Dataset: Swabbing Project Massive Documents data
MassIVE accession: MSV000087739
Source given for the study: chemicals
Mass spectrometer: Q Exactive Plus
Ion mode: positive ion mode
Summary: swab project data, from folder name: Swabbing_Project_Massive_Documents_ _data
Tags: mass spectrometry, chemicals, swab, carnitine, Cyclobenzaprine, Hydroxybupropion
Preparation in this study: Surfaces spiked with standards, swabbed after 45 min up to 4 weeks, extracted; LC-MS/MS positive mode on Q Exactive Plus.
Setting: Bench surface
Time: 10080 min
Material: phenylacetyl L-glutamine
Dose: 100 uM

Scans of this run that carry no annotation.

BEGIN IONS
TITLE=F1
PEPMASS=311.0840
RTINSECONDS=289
55.055 45
67.055 64
69.034 39
71.050 45
79.055 50
81.070 92
93.070 81
95.086 95
99.045 55
105.070 60
107.086 92
109.065 45
109.101 50
119.086 60
121.101 42
123.081 87
125.096 97
127.112 50
133.102 45
137.060 49
149.096 44
155.107 49
165.127 44
193.159 41
275.201 100
293.175 53
293.211 96
311.087 41
END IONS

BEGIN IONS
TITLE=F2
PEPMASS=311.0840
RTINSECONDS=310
55.055 64
67.055 79
69.034 44
69.071 47
71.050 45
71.086 46
79.055 57
81.070 100
83.050 42
85.065 41
91.055 47
93.070 90
95.050 46
95.086 89
97.065 46
99.045 57
105.070 58
107.086 99
109.101 62
111.081 49
119.086 58
121.102 49
123.081 64
125.096 88
133.101 49
275.201 94
293.175 63
293.211 100
END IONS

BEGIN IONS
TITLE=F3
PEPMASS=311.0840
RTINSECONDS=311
55.055 56
67.055 75
69.034 48
69.071 48
71.050 43
71.086 41
79.055 52
81.070 88
91.055 43
93.070 93
95.050 40
95.086 83
99.044 61
99.081 46
105.070 52
107.086 95
109.065 40
109.101 53
111.081 41
119.086 49
121.101 39
123.081 62
125.096 85
149.096 43
151.112 41
275.200 80
293.175 43
293.211 100
END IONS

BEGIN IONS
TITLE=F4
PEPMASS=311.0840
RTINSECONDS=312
55.055 41
57.071 35
67.055 66
69.034 35
71.050 42
79.055 46
81.070 96
91.055 46
93.070 78
95.050 42
95.086 96
97.065 38
99.045 79
99.081 45
105.070 56
107.086 91
109.065 43
109.102 52
119.086 44
121.101 44
123.081 63
125.096 98
127.112 46
133.101 36
275.165 38
275.201 87
293.175 52
293.211 100
END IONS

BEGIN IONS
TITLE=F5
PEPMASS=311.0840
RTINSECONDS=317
55.055 47
67.055 68
69.034 41
69.070 41
71.050 48
79.055 54
81.070 95
91.055 50
93.070 94
95.086 87
97.065 39
99.044 99
99.081 40
105.070 65
107.086 83
109.065 42
109.101 53
119.086 51
121.101 39
123.080 53
125.096 80
127.112 41
137.060 39
149.096 43
155.107 40
275.201 94
293.175 38
293.211 100
END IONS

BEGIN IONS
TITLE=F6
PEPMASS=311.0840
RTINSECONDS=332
55.055 51
67.055 75
69.034 43
69.071 62
71.050 71
79.055 48
81.071 85
91.055 41
93.070 89
95.086 100
97.065 48
99.045 74
99.081 47
105.070 46
107.086 93
109.065 37
109.102 69
111.081 46
119.086 44
121.101 49
123.081 60
125.096 83
127.112 97
133.102 45
135.117 37
155.107 80
275.200 79
293.211 100
END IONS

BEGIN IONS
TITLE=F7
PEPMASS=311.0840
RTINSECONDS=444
55.019 4
55.055 3
57.071 6
67.055 4
69.071 3
79.055 2
81.070 5
83.086 3
93.070 3
95.086 5
98.984 2
106.990 8
107.086 3
109.102 2
119.086 2
121.102 3
125.096 3
134.984 13
152.995 96
162.979 26
180.990 100
197.154 3
199.000 4
222.016 6
237.052 8
255.062 3
293.211 3
293.247 3
END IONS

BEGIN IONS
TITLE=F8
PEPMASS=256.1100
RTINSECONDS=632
54.968 100
89.045 98
102.894 90
238.990 96
END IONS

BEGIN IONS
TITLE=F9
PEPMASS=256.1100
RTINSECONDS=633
66.081 68
96.115 76
147.031 69
216.110 100
END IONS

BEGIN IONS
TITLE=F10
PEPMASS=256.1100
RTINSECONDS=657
110.072 93
137.082 75
161.893 89
174.150 76
214.109 100
END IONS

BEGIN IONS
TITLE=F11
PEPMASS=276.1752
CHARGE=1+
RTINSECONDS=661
59.061 4
85.077 8
96.876 4
110.072 5
112.087 3
125.082 10
127.098 100
134.091 3
150.103 5
167.130 3
177.114 6
192.125 8
193.145 5
218.140 83
233.151 5
259.167 4
END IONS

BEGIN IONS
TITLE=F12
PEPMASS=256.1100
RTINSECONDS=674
72.994 59
110.072 65
173.081 71
214.108 99
215.106 100
250.999 61
END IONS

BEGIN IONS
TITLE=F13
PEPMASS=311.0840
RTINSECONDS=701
110.072 84
149.083 46
192.228 36
202.108 63
243.136 39
258.966 48
269.151 85
270.146 100
284.162 66
END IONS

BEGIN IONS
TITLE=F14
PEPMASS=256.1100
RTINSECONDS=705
66.922 23
81.045 29
110.072 87
111.080 29
149.082 67
174.077 33
188.093 61
214.109 65
215.104 100
216.112 54
229.118 50
END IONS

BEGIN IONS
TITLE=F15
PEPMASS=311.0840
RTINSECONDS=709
83.093 52
89.112 57
110.071 100
123.886 60
136.086 64
175.098 95
180.848 60
229.121 91
243.137 80
269.152 82
270.145 88
END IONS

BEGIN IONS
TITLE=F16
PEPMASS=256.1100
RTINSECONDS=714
97.076 37
110.071 45
142.941 36
146.071 37
149.082 100
159.014 38
214.108 98
215.105 89
216.113 53
229.120 69
END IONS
